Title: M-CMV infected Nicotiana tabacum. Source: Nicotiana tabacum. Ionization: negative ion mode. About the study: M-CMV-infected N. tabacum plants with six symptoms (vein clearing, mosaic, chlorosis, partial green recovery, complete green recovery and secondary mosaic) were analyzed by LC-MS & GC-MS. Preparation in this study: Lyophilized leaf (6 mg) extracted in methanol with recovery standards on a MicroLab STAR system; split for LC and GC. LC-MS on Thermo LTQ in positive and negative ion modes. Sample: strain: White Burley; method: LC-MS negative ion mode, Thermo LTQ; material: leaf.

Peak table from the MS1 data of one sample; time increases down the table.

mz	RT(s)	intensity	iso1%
834.2	304	9.0e2	-
414.5	304	8.9e2	-
248.2	304	8.2e2	-
745.3	304	8.0e2	-
493.1	304	7.7e2	-
605.4	304	7.1e2	-
409.0	305	5.2e3	39
280.3	305	3.5e3	-
236.5	305	1.0e3	-
192.0	305	7.8e2	-
593.1	305	3.8e3	-
482.5	305	2.8e3	-
257.1	305	2.5e3	-
567.0	305	2.4e3	-
588.9	305	2.0e3	-
481.3	305	1.8e3	-
672.6	305	1.3e3	-
627.4	305	1.3e3	62
374.1	305	8.7e2	-
958.0	305	8.2e2	-
513.2	305	7.6e2	-
268.2	305	7.4e2	-
696.6	306	1.7e3	-
258.3	306	1.1e3	-
615.1	306	9.6e2	-
433.4	306	8.7e2	-
755.6	306	8.2e2	-
737.4	306	7.9e2	-
388.5	306	7.7e2	-
791.5	306	5.4e3	-
245.0	306	1.5e3	-
335.5	306	1.4e3	-
591.3	306	1.2e3	-
945.2	306	1.0e3	-
611.3	306	9.9e2	50
711.3	306	7.5e2	-
364.6	307	3.9e3	-
334.6	307	3.2e3	-
545.3	307	3.0e3	-
912.9	307	2.3e3	-
